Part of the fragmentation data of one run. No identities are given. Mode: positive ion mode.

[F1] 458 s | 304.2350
dominant	287.2079
major	61.0124 / 304.2348 / 69.0717 / 191.1822
minor	83.0874 / 57.0716 / 209.1932 / 113.0617 / 121.1032 / 97.1033 / 135.1190 / 81.0717 / 109.1032 / 55.0558 / 95.0873 / 71.0873 / 226.8956

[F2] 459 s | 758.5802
dominant	184.0761 / 758.5797
major	86.0983 / 125.0018
minor	60.0825
trace	71.0747 / 98.9860

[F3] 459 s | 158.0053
dominant	125.0046
major	97.0095 / 106.9940
minor	148.0207 / 78.9988 / 130.0099 / 120.0257
trace	55.9360

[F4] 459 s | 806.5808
dominant	184.0760 / 806.5793
major	86.0983 / 125.0018
minor	60.0825 / 71.0747
trace	98.9860

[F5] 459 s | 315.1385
dominant	164.0730
major	273.0908 / 315.1387
minor	253.1365 / 297.1278 / 279.1171 / 271.1480 / 118.0672 / 138.0565 / 229.1002 / 136.0775
trace	255.0788 / 227.0858 / 181.0785 / 120.0828

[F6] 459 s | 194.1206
dominant	194.1204 / 135.0461
major	58.0668
minor	107.0509 / 170.9752 / 141.9725
trace	111.9703 / 129.9809

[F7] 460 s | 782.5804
dominant	184.0761 / 782.5798
major	86.0983 / 125.0018
minor	60.0825 / 71.0747
trace	98.9861

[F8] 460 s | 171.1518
dominant	148.0206 / 171.1516 / 97.0095 / 89.0728 / 72.0462
major	120.0256 / 148.9792 / 130.0099 / 83.0873
minor	78.9988 / 130.9684 / 55.0559 / 125.9631 / 89.9418 / 107.9525 / 143.0420 / 130.0520 / 72.9389

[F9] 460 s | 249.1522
dominant	93.0717 / 121.1032
major	121.0668 / 81.0717 / 107.0875 / 119.0874 / 95.0875 / 175.1511 / 91.0562 / 163.1505
minor	105.0717 / 203.1457 / 109.0667 / 135.0827 / 133.1030 / 147.1191 / 149.0987 / 79.0560

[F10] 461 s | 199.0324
dominant	125.0046
major	158.0052 / 106.9939 / 176.0160 / 97.0095 / 74.0982
minor	148.0206 / 128.9527 / 158.1563 / 146.9636 / 78.9989 / 130.0100 / 55.9361 / 100.0776
trace	199.0323 / 158.9633

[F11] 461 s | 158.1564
dominant	158.1563 / 125.0046
major	97.0095 / 102.0933 / 106.9939
minor	57.0716 / 148.0206 / 78.9989 / 55.9360 / 146.9634 / 130.0101 / 120.0256 / 128.9528
trace	153.9583

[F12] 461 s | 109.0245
dominant	86.0083
major	87.0059
minor	95.0137 / 98.0153 / 77.0028 / 109.0241 / 67.0559 / 74.9993 / 96.0112
trace	81.0718 / 84.0047

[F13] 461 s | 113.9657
dominant	86.0732 / 72.9389 / 68.0512
major	90.9496 / 91.0030 / 104.0838 / 113.9656
minor	72.0462 / 86.0619 / 108.9603 / 100.0081 / 69.0718 / 72.0823 / 96.0464 / 83.0876 / 81.9976 / 96.0829 / 90.1175

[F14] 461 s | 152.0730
dominant	88.0061 / 97.0115 / 152.0729 / 110.0620 / 111.0222
major	115.9660
minor	133.9767 / 100.0161 / 79.0006 / 138.9823 / 87.0057 / 106.0169 / 116.9741
trace	99.0152 / 69.9956 / 134.0621 / 120.0275

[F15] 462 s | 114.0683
dominant	114.0682
minor	72.9389 / 86.0732 / 68.0513 / 90.9496
trace	91.0029 / 104.0838 / 72.0461 / 86.0619 / 108.9600 / 100.0080 / 96.0828 / 70.0668 / 72.0823 / 79.0560 / 83.0877 / 69.0719 / 55.0558

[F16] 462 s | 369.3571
dominant	369.3568
major	81.0717 / 147.1190 / 95.0874 / 161.1351 / 109.1030
minor	135.1189 / 107.0874 / 69.0717 / 83.0873 / 93.0716 / 67.0560 / 119.0874 / 105.0718 / 175.1512 / 133.1035 / 123.1189 / 121.1032

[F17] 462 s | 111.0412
dominant	88.0061 / 97.0114 / 87.0059
minor	99.0154 / 96.0111 / 106.0170 / 100.0132 / 79.0004 / 78.0004
trace	83.0622

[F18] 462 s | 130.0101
dominant	97.0095 / 84.0827
major	84.0462 / 120.0256
minor	85.0088 / 78.9988 / 108.0247
trace	112.0774 / 60.9882

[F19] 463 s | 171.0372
dominant	148.0207 / 97.0095 / 89.0728 / 72.0462
major	120.0256 / 130.0100 / 148.9792 / 83.0874 / 78.9988
minor	55.0559 / 171.0371 / 125.9630 / 130.9686 / 89.9418 / 143.0417 / 107.9524 / 102.0149 / 146.9638

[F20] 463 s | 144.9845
dominant	121.9682 / 99.0460
major	62.9308 / 144.9842 / 127.0410 / 71.0509
minor	93.0386 / 103.9577 / 57.0351 / 81.0353 / 122.0212
trace	53.0402

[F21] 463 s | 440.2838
dominant	440.2841 / 184.0761 / 104.1089
major	86.0983 / 125.0017
minor	60.0826 / 257.2147 / 422.2722 / 57.0716
trace	81.0718 / 421.7961 / 71.0872 / 71.0748 / 387.1020 / 151.9392 / 85.0300 / 67.8945

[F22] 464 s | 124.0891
dominant	124.0889
major	96.0463 / 112.0413
minor	83.0622
trace	112.9156 / 108.1496 / 98.8559 / 103.0503 / 112.9243

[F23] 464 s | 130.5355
dominant	97.0095 / 84.0826
major	120.0255 / 84.0462
minor	78.9988 / 85.0085 / 108.0249 / 125.9631 / 85.0858
trace	67.9366 / 56.0511 / 86.0618 / 85.0667

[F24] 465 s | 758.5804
dominant	184.0760 / 758.5795
major	86.0983 / 125.0018
minor	60.0825 / 71.0747

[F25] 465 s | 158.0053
dominant	125.0045
major	97.0095 / 106.9939
minor	148.0206 / 78.9988 / 120.0256 / 130.0100

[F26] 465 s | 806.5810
dominant	184.0761 / 806.5799
major	86.0983 / 125.0018
minor	60.0825 / 71.0747
trace	98.9861

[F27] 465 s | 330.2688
dominant	330.2684 / 73.0302
major	284.2621
minor	212.2406 / 57.0716 / 116.0726
trace	71.0872 / 70.0668 / 258.2450 / 68.9776 / 284.8884 / 266.8770

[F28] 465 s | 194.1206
dominant	194.1205 / 135.0461
major	58.0668
minor	107.0512 / 170.9750
trace	141.9722 / 111.9704 / 129.9812 / 149.0623 / 176.0730

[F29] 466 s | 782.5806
dominant	184.0761 / 782.5798
major	86.0983 / 125.0018
minor	60.0825 / 71.0748
trace	98.9861

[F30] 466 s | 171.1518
dominant	148.0207 / 171.1517 / 97.0095 / 89.0728 / 72.0462
major	120.0256 / 148.9792 / 130.0100 / 83.0874 / 130.9684
minor	78.9988 / 107.9525 / 55.0559 / 89.9417 / 125.9629 / 72.9389 / 129.9549 / 71.9310

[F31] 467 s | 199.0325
dominant	125.0045
major	106.9939 / 158.0052 / 176.0160 / 97.0095 / 74.0982
minor	148.0206 / 78.9988 / 128.9529 / 146.9633 / 100.0777 / 55.9361 / 130.0098 / 158.9636
trace	135.9474

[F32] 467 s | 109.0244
dominant	86.0083
major	87.0059
minor	98.0154 / 95.0135 / 77.0028 / 67.0559 / 74.9994 / 96.0110

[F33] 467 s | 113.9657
dominant	72.9389 / 86.0732 / 68.0512
major	91.0028 / 90.9496 / 104.0839 / 113.9657 / 100.0079
minor	72.0460 / 58.0667 / 69.0716 / 108.9601 / 72.0827 / 96.0826 / 70.0667 / 79.0563 / 96.0462 / 109.0134

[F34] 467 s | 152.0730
dominant	88.0061 / 152.0728 / 97.0114 / 110.0620 / 111.0222
major	115.9660
minor	100.0163 / 133.9766 / 79.0005 / 138.9821 / 87.0060 / 106.0167 / 116.9742
trace	99.0154 / 129.0224 / 120.0275 / 134.0621 / 69.9956

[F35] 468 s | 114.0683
dominant	114.0682
minor	72.9389 / 86.0731 / 68.0512 / 91.0031 / 90.9495
trace	104.0841 / 86.0619 / 100.0078 / 72.0461 / 79.0559 / 96.0824 / 72.0826 / 90.0029 / 69.0718 / 86.0981 / 108.9604 / 70.0669

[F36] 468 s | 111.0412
dominant	88.0061 / 97.0114 / 87.0059
major	99.0152
minor	96.0112 / 106.0168 / 78.0005 / 100.0131 / 79.0007
trace	55.0558 / 83.0623 / 72.9389

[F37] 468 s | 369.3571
dominant	369.3567
major	147.1191 / 81.0717 / 95.0874 / 109.1031 / 161.1351
minor	135.1188 / 69.0717 / 93.0718 / 119.0876 / 105.0718 / 107.0877 / 83.0874 / 67.0560 / 133.1030 / 121.1030 / 55.0558 / 123.1189

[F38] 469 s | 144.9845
dominant	121.9682 / 99.0460
major	62.9308 / 127.0410 / 144.9843
minor	71.0509 / 93.0386 / 81.0353 / 122.0214 / 103.9577
trace	57.0352 / 85.0302

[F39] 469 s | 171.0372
dominant	148.0207 / 97.0095 / 89.0728 / 72.0462
major	120.0256 / 130.0100 / 148.9792 / 83.0874 / 78.9989
minor	55.0559 / 171.0363 / 130.9685 / 125.9630 / 89.9417 / 72.9387 / 107.9526 / 143.0417 / 128.9525

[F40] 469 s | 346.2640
dominant	112.1015 / 302.0237 / 346.2637 / 73.0302
major	70.0669
minor	99.0936 / 97.0779 / 72.9389 / 90.9497 / 116.9527 / 132.9479 / 111.0936 / 243.0090 / 156.0916 / 303.0279 / 71.9309 / 157.0081 / 117.9604

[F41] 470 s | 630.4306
dominant	365.3259 / 383.3361 / 613.4027 / 595.3918
major	559.3726 / 577.3824 / 81.0717 / 95.0875 / 401.3463 / 69.0717 / 141.0208
minor	227.1827 / 147.1192 / 213.1670 / 145.1037 / 253.1998 / 109.1034 / 107.0876

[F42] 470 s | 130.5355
dominant	97.0095
major	84.0826 / 84.0462 / 120.0256
minor	85.0087 / 78.9989 / 108.0246 / 125.9632 / 112.0776
trace	85.0860 / 93.0388 / 56.0512 / 125.0047

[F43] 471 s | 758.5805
dominant	184.0761 / 758.5797
major	86.0983 / 125.0018
minor	60.0825
trace	71.0747

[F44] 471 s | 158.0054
dominant	125.0045
major	97.0095 / 106.9939
minor	148.0206 / 78.9988 / 130.0098 / 120.0256
trace	55.9361 / 112.1142

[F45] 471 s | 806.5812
dominant	184.0761 / 806.5800
major	86.0983 / 125.0018
minor	60.0825 / 71.0748

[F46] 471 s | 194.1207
dominant	194.1203 / 135.0460
major	58.0668
minor	170.9755 / 107.0510 / 141.9722 / 111.9701
trace	82.9351 / 149.0616

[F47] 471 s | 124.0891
dominant	124.0890
major	112.0413 / 96.0463
minor	83.0621
trace	67.9911 / 52.9447 / 68.0513

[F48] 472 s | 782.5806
dominant	184.0761 / 782.5796
major	86.0983 / 125.0018
minor	60.0825
trace	71.0747 / 98.9860

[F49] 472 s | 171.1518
dominant	148.0206 / 171.1516 / 97.0095 / 89.0728 / 72.0462
major	148.9792 / 120.0256 / 130.0099 / 83.0874
minor	78.9988 / 130.9685 / 55.0559 / 125.9631 / 89.9416 / 107.9524 / 128.9527 / 72.9388 / 143.0419

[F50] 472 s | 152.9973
dominant	89.0038 / 98.0092 / 112.0199
major	111.9703 / 70.9436 / 129.9810 / 100.0163 / 88.0061 / 97.0115 / 117.9613 / 70.9595
minor	111.0221 / 101.0130 / 135.9724 / 152.9973 / 88.9542 / 111.0654 / 83.0510

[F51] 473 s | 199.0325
dominant	125.0045
major	158.0051 / 106.9939 / 176.0160 / 97.0095 / 74.0982
minor	148.0206 / 78.9988 / 128.9528 / 146.9634 / 100.0777 / 130.0098 / 55.9360 / 135.9475
trace	158.9638

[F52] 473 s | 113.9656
dominant	86.0731 / 72.9389 / 68.0512
major	90.9497 / 91.0027 / 104.0836 / 113.9657 / 86.0618 / 100.0076
minor	72.0826 / 72.0464 / 108.9602 / 69.0715 / 86.0983 / 58.0667 / 79.0560 / 69.0352 / 83.0876

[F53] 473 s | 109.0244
dominant	86.0082
major	87.0059
minor	98.0154 / 95.0136 / 77.0028 / 67.0559 / 109.0245 / 74.9994
trace	70.9436 / 71.9419

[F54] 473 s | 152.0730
dominant	88.0061 / 111.0222 / 97.0114 / 152.0728 / 110.0620
major	115.9660
minor	133.9766 / 100.0162 / 79.0006 / 138.9820 / 106.0169 / 120.0275 / 87.0059 / 99.0154 / 116.9744
trace	109.0210

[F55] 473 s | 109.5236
dominant	87.0059
minor	96.0112 / 78.0005 / 86.0081

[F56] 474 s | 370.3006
dominant	85.0303 / 370.3003
minor	60.0825
trace	144.1040

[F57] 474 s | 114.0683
dominant	114.0682
minor	72.9389 / 86.0731 / 68.0512 / 90.9496 / 91.0028
trace	104.0835 / 86.0619 / 72.0461 / 69.0718 / 100.0077 / 108.9601 / 69.0685 / 83.0872 / 55.0559

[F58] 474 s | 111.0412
dominant	88.0061 / 97.0115 / 87.0059
major	99.0153
minor	96.0113 / 106.0168 / 100.0135 / 79.0007 / 78.0005

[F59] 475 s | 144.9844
dominant	121.9681 / 99.0460
major	62.9308 / 144.9842 / 127.0410
minor	71.0509 / 122.0215 / 93.0386 / 81.0353 / 103.9577
trace	53.0401

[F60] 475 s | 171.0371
dominant	148.0205 / 97.0094 / 89.0728 / 72.0461
major	120.0255 / 130.0098 / 148.9791 / 78.9987
minor	83.0873 / 171.0368 / 55.0558 / 130.9684 / 57.0716 / 73.0299 / 125.9632 / 89.9416 / 107.9525 / 143.0417

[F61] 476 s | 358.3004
dominant	85.0302 / 358.3000
minor	60.0824
trace	299.2248 / 144.1042

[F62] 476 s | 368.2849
dominant	85.0303 / 368.2845
minor	60.0825 / 95.0875
trace	144.1041 / 81.0718 / 67.0560 / 109.1027

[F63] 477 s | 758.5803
dominant	184.0761 / 758.5795
major	86.0983 / 125.0018
minor	60.0825
trace	71.0747 / 98.9861

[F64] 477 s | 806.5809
dominant	184.0761 / 806.5801
major	86.0983 / 125.0019
minor	60.0825 / 71.0748
trace	98.9860

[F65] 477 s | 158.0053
dominant	125.0045
major	97.0095 / 106.9939
minor	148.0207 / 78.9988 / 130.0101 / 120.0255
trace	55.9360

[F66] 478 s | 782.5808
dominant	184.0761 / 782.5797
major	86.0983 / 125.0018
minor	60.0825 / 71.0747
trace	98.9861

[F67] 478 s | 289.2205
dominant	289.2202 / 97.0667
major	109.0668
minor	123.0827 / 253.1988
trace	271.2101 / 81.0717 / 83.0509 / 95.0875 / 147.1187

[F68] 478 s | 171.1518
dominant	171.1517 / 148.0207 / 97.0095 / 89.0728 / 72.0462
major	148.9792 / 120.0256 / 130.0099 / 83.0874
minor	130.9683 / 78.9987 / 55.0559 / 125.9630 / 89.9417 / 107.9524 / 72.9388 / 128.9529 / 71.9310

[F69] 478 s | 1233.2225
dominant	84.0826 / 120.0828 / 70.0669 / 129.1043
major	84.0462 / 136.0778 / 86.0983 / 72.0826 / 91.0561 / 56.0511
minor	101.0728 / 74.0618 / 103.0562 / 130.0519 / 102.0569 / 141.1043 / 169.0993 / 147.0788

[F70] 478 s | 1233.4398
dominant	84.0826 / 70.0669 / 120.0828 / 129.1043
major	136.0778 / 84.0462 / 86.0983 / 72.0826 / 91.0561 / 56.0511 / 101.0729
minor	74.0618 / 103.0561 / 102.0568 / 141.1043 / 130.0520 / 169.0995 / 147.0788

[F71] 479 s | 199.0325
dominant	125.0046
major	158.0052 / 176.0161 / 106.9939 / 97.0095 / 74.0982
minor	148.0207 / 78.9988 / 146.9634 / 128.9527 / 55.9361 / 100.0777 / 130.0098 / 158.9637
trace	153.9584 / 135.9474

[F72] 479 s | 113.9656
dominant	72.9389 / 86.0731 / 68.0513 / 90.9496
major	91.0029 / 113.9659 / 104.0835
minor	72.0461 / 86.0619 / 72.0824 / 69.0716 / 100.0078 / 96.0464 / 108.9602 / 71.0309 / 79.0563 / 96.0830
trace	86.1045

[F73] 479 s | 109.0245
dominant	86.0083
major	98.0155 / 87.0059 / 74.9994
minor	95.0135 / 77.0028 / 84.0047 / 71.9420 / 89.0101 / 67.0559 / 109.0243
trace	96.0112 / 65.9941

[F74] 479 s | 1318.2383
dominant	84.0826 / 70.0669 / 129.1042 / 120.0827
major	136.0777 / 84.0462 / 72.0825 / 86.0982 / 91.0562 / 56.0511
minor	141.1041 / 101.0729 / 102.0569 / 74.0618 / 169.0995 / 103.0559 / 223.1098 / 173.1313

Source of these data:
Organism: Homo sapiens
Study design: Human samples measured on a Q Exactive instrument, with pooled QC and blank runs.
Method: Q Exactive
Project: data grenoble-08-06-2020-blabla
Tags: chu
